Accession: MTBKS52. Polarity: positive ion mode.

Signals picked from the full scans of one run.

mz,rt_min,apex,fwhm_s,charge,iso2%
597.121,4.55,3.6e1,5,-,-
578.122,4.56,2.0e1,5,-,-
141.961,4.57,3.7e1,17,-,-
111.984,4.57,1.5e1,12,-,-
423.099,4.58,3.7e1,3,-,-
415.075,4.58,2.8e1,4,-,-
566.127,4.58,1.5e1,5,-,-
113.968,4.61,5.0e1,27,-,-
461.740,4.61,3.0e1,4,-,-
235.181,4.61,1.8e1,5,-,-
756.254,4.61,1.5e1,7,-,-
143.116,4.61,1.4e1,2,-,-
128.957,4.62,4.3e1,13,-,-
789.148,4.62,3.8e1,3,-,-
356.206,4.63,3.4e1,4,-,-
481.198,4.63,3.0e1,2,-,-
370.224,4.64,6.1e1,4,-,-
163.133,4.64,3.0e1,3,-,-
596.114,4.65,3.6e1,5,-,-
186.956,4.65,2.5e1,5,-,-
611.126,4.66,3.4e1,5,-,-
359.133,4.67,3.6e1,4,-,-
369.101,4.67,2.6e1,4,-,-
552.185,4.67,1.5e1,3,-,-
594.099,4.68,3.7e1,5,-,-
741.119,4.68,1.5e1,3,-,-
145.931,4.68,1.2e1,5,-,-
609.130,4.69,4.7e1,5,-,-
578.128,4.69,2.4e1,3,-,-
707.172,4.69,2.0e1,3,-,-
667.140,4.70,3.2e1,4,-,-
332.142,4.71,2.7e1,3,-,-
576.085,4.71,1.5e1,4,-,-
589.138,4.72,2.8e1,3,-,-
303.037,4.73,7.8e1,4,-,-
186.958,4.76,2.7e1,3,-,-
552.260,4.79,1.5e1,3,-,-
111.991,4.80,1.4e1,6,-,-
596.110,4.81,3.1e1,3,-,-
578.129,4.81,2.4e1,5,-,-
787.145,4.82,3.0e1,4,-,-
652.356,4.82,2.1e1,3,-,-
463.097,4.83,2.3e1,3,-,-
757.962,4.85,3.4e1,3,-,-
428.044,4.85,3.0e1,3,-,-
854.057,4.86,5.8e1,3,-,-
678.030,4.86,3.9e1,3,-,-
857.087,4.86,1.8e1,5,-,-
624.236,4.87,3.5e1,7,-,-
1572.296,4.88,5.2e1,3,-,-
495.112,4.88,5.0e1,4,-,-
165.055,4.88,3.4e1,2,-,-
1593.243,4.88,2.3e1,2,-,-
211.124,4.88,1.3e1,5,-,-
1511.284,4.89,7.1e1,3,-,-
1263.226,4.89,5.8e1,2,-,-
1513.250,4.89,3.0e1,3,-,-
797.076,4.89,2.3e1,3,-,-
177.053,4.90,7.4e1,5,-,-
1594.193,4.90,6.2e1,3,-,-
1566.200,4.90,4.3e1,4,-,-
783.149,4.90,1.6e1,4,-,-
769.136,4.90,3.2e1,4,-,-
413.042,4.90,3.1e1,5,-,-
405.054,4.90,1.6e1,4,-,-
797.598,4.91,4.3e1,4,2,-
648.029,4.91,3.9e1,3,-,-
649.029,4.91,3.7e1,4,-,-
441.146,4.93,3.6e1,4,-,-
386.105,4.94,2.4e1,4,-,-
852.186,4.94,1.8e1,4,-,-
186.962,4.96,2.5e1,5,-,-
706.237,4.96,1.5e1,3,-,-
515.119,4.96,1.4e1,2,-,-
115.968,4.96,1.4e1,3,-,-
567.122,4.97,4.4e1,4,-,-
401.137,4.98,3.8e1,4,-,-
182.190,4.99,7.8e1,3,-,-
579.123,4.99,6.7e1,4,-,-
130.971,5.01,5.0e1,13,-,-
186.954,5.01,3.1e1,6,-,-
831.153,5.01,2.0e1,4,-,-
177.057,5.01,2.0e1,5,-,-
128.954,5.03,4.3e1,14,-,-
693.101,5.03,1.9e1,4,-,-
111.987,5.03,1.5e1,8,-,-
273.158,5.03,1.4e1,4,-,-
594.222,5.04,6.5e1,9,-,-
661.127,5.05,6.1e1,4,-,-
438.080,5.05,3.9e1,4,-,-
112.021,5.05,1.7e1,8,-,-
110.021,5.06,1.6e1,6,-,-
701.115,5.07,5.0e1,4,-,-
331.063,5.07,3.2e1,4,-,-
341.126,5.07,2.1e1,6,-,-
589.153,5.08,5.5e1,2,-,-
112.017,5.09,1.5e1,5,-,-
154.990,5.10,1.7e1,3,-,-
141.960,5.12,3.1e1,4,-,-
478.082,5.12,1.8e1,4,-,-
163.059,5.12,1.7e1,3,-,-
111.022,5.13,3.9e1,23,-,-
479.091,5.13,2.7e1,4,-,-
757.160,5.13,1.8e1,5,-,-
145.931,5.14,1.5e1,9,-,-
787.138,5.15,4.5e1,6,1,-
569.144,5.15,3.1e1,2,-,-
351.054,5.16,3.5e1,4,-,-
794.050,5.16,2.0e1,4,-,-
770.161,5.17,1.5e1,3,-,-
771.638,5.18,1.8e1,4,-,-
793.141,5.18,3.9e1,4,-,-
655.130,5.19,4.3e1,3,-,-
130.970,5.23,5.3e1,18,-,-
433.089,5.23,4.1e1,3,-,-
115.967,5.23,1.6e1,3,-,-
209.149,5.24,2.0e1,4,-,-
105.039,5.27,3.9e1,3,-,-
891.114,5.28,6.5e1,3,-,-
844.086,5.29,1.5e1,4,-,-
163.035,5.29,1.5e1,3,-,-
1241.259,5.30,2.5e1,3,-,-
1040.102,5.31,4.5e1,4,-,-
401.136,5.31,3.1e1,7,-,-
1499.238,5.31,2.0e1,3,-,-
355.078,5.31,1.6e1,5,-,-
525.078,5.32,4.5e1,5,-,-
1036.126,5.32,1.7e1,5,-,-
830.104,5.33,7.8e1,3,-,-
1531.163,5.33,4.4e1,3,1,30
525.092,5.33,4.4e1,5,-,-
515.079,5.33,2.8e1,4,-,-
758.147,5.33,2.0e1,3,-,-
899.045,5.33,1.7e1,4,-,-
999.160,5.33,1.5e1,3,-,-
497.327,5.33,1.3e1,3,-,-
955.163,5.34,5.5e1,3,-,-
508.085,5.34,1.9e1,3,-,-
565.128,5.34,1.6e1,3,-,-
111.991,5.34,1.7e1,5,-,-
799.105,5.37,2.8e1,2,-,-
830.110,5.38,2.8e1,2,-,-
110.020,5.38,1.4e1,6,-,-
837.533,5.39,2.3e1,4,-,-
836.195,5.40,2.4e1,4,-,-
835.203,5.41,4.6e1,4,-,-
186.956,5.42,3.1e1,10,-,-
347.057,5.43,1.6e1,4,-,-
111.989,5.44,2.1e1,12,-,-
775.148,5.45,4.9e1,5,-,-
149.026,5.47,1.5e1,3,-,-
130.970,5.48,5.2e1,19,-,-
113.966,5.48,4.5e1,5,-,-
741.146,5.48,2.4e1,5,-,-
719.157,5.49,6.4e1,3,-,-
491.086,5.49,4.0e1,6,-,-
681.116,5.49,2.3e1,3,-,-
169.976,5.50,1.5e1,4,-,-
154.994,5.50,1.3e1,4,-,-
175.146,5.50,3.1e1,3,-,-
112.015,5.50,1.4e1,8,-,-
771.165,5.52,5.2e1,7,-,-
331.066,5.54,7.2e1,5,-,-
495.118,5.54,4.5e1,3,-,-
719.165,5.54,4.5e1,5,-,-
115.966,5.54,1.3e1,8,-,-
447.197,5.55,2.1e1,3,-,-
649.225,5.56,2.5e1,3,-,-
285.156,5.57,4.2e1,5,-,-
823.155,5.57,2.7e1,7,-,-
825.651,5.57,1.4e1,4,2,-
715.131,5.58,6.7e1,4,-,-
835.196,5.58,5.6e1,4,1,-
667.161,5.59,2.7e1,3,-,-
595.256,5.60,5.9e1,3,-,-
666.167,5.60,3.9e1,3,-,-
636.259,5.60,1.8e1,4,-,-
113.969,5.61,6.3e1,26,-,-
111.023,5.61,5.6e1,27,-,-
766.252,5.66,1.9e1,3,-,-
169.978,5.66,1.3e1,6,-,-
719.151,5.67,7.3e1,6,1,-
141.963,5.68,3.3e1,20,-,-
158.004,5.68,1.3e1,8,-,-
154.986,5.69,1.4e1,4,-,-
110.023,5.71,1.9e1,7,-,-
739.125,5.72,4.6e1,5,1,-
186.957,5.75,3.0e1,10,-,-
461.172,5.78,6.6e1,4,-,-
213.145,5.78,3.8e1,3,-,-
115.968,5.79,1.4e1,5,-,-
130.970,5.80,5.4e1,8,-,-
987.364,5.80,1.5e1,4,-,-
331.063,5.83,4.2e1,4,-,-
159.963,5.83,1.3e1,5,-,-
1050.237,5.83,2.1e1,4,-,-
112.020,5.84,2.3e1,37,-,-
154.992,5.84,1.5e1,9,-,-
100.513,5.84,1.3e1,17,-,-
219.099,5.85,2.9e1,4,-,-
